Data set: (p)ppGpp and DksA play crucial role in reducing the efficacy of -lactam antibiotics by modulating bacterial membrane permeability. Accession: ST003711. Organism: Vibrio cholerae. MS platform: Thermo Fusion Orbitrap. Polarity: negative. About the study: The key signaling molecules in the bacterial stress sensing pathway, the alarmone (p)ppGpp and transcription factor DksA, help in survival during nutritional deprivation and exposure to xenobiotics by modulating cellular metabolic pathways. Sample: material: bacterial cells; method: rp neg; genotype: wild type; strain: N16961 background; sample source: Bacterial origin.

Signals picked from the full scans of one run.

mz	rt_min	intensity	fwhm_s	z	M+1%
323.0888	5.16	2.7e4	9	-	-
234.0055	5.18	3.6e4	7	-	-
310.0816	5.18	2.5e4	5	-	-
513.0464	5.18	1.3e4	7	-	-
135.0311	5.18	6.5e3	12	-	-
155.0712	5.18	5.8e3	37	-	-
285.0013	5.18	5.4e3	32	-	-
85.0293	5.18	4.0e3	12	-	-
227.1402	5.21	1.9e4	9	-	-
547.5653	5.21	4.1e3	12	-	-
96.9599	5.24	3.0e4	18	-	-
443.8311	5.24	4.5e3	57	-	-
192.9325	5.24	3.5e3	23	-	-
182.9546	5.24	3.4e3	18	-	-
188.9980	5.24	2.8e3	12	-	-
728.2286	5.27	3.0e4	9	-	-
91.0141	5.27	2.3e4	55	-	-
300.1931	5.27	1.8e4	5	-	-
275.9062	5.27	1.3e4	252	-	-
92.0076	5.27	1.3e4	390	-	-
365.8837	5.27	4.6e3	32	-	-
246.9653	5.27	4.5e3	19	-	-
184.9159	5.27	4.3e3	108	-	-
131.9442	5.27	3.9e3	16	-	-
146.9874	5.27	3.4e3	27	-	-
617.2251	5.27	3.4e3	44	-	-
920.3749	5.30	3.0e4	5	1	39
144.0665	5.30	1.4e4	204	-	-
208.9363	5.30	5.0e3	21	-	-
179.9811	5.30	3.8e3	32	-	-
199.8050	5.30	3.7e3	19	-	-
164.0352	5.30	3.2e3	20	-	-
324.9082	5.30	3.2e3	18	-	-
83.0500	5.33	5.0e3	9	-	-
430.0115	5.33	4.7e3	25	-	-
392.8685	5.33	4.6e3	103	-	-
547.8565	5.33	4.3e3	11	-	-
174.8287	5.33	4.1e3	9	-	-
393.8940	5.33	3.7e3	27	-	-
164.9474	5.33	3.5e3	28	-	-
